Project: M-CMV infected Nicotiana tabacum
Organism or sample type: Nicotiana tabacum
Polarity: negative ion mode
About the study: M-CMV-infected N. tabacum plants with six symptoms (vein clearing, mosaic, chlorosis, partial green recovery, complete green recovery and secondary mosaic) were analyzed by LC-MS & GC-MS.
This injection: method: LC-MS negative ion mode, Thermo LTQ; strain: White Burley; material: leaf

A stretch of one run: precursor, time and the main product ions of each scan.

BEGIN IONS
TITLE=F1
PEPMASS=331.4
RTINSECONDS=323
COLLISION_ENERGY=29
331.2 26
314.2 24
313.2 100
END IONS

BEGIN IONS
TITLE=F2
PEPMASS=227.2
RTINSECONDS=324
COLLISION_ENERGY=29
227.2 100
209.3 4
208.2 2
199.0 1
198.1 1
182.0 1
END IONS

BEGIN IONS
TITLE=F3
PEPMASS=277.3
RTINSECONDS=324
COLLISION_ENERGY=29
275.1 29
261.0 1
260.0 5
259.0 31
257.1 5
234.3 19
233.2 100
219.3 1
205.3 1
191.0 1
180.0 1
179.0 6
END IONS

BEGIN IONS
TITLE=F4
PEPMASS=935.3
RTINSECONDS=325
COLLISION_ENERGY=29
675.3 26
674.7 4
657.2 100
565.2 3
547.3 1
415.3 3
397.2 27
379.2 46
361.2 1
325.2 4
319.2 1
305.1 2
301.0 1
287.0 2
277.2 21
END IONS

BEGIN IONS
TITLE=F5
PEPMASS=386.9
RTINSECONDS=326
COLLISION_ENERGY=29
385.3 9
371.3 59
370.4 6
369.3 17
368.2 6
359.5 5
355.5 11
354.1 11
346.4 4
345.5 8
343.3 6
342.3 12
341.5 6
332.3 5
325.2 100
303.5 4
283.5 6
132.9 5
END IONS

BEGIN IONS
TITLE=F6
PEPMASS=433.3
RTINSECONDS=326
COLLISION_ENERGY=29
416.4 2
415.4 3
171.0 8
153.9 2
152.9 100
150.9 1
END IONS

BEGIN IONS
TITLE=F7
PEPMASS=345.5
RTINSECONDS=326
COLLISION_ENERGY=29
332.3 9
331.2 30
327.3 2
314.3 23
313.3 100
END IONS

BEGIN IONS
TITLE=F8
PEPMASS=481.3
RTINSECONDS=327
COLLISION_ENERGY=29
481.3 2
409.4 1
254.3 2
253.2 14
246.1 4
244.9 100
226.9 5
152.9 14
END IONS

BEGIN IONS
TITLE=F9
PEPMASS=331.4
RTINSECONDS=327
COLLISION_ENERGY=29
331.2 26
314.2 24
313.3 100
END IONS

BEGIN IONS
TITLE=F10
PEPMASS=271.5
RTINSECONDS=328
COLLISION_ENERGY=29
253.2 4
226.2 15
225.1 100
END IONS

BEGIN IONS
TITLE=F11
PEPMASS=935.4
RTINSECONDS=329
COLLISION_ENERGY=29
675.3 33
657.2 100
565.3 3
415.4 3
397.2 31
379.1 44
361.2 2
319.1 1
305.2 3
301.1 2
287.2 2
277.2 24
END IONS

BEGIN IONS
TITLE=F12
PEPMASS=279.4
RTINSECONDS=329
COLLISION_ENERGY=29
279.3 3
276.3 1
262.3 22
261.2 100
259.3 4
249.0 1
243.3 2
234.4 1
207.0 1
96.8 1
82.7 2
END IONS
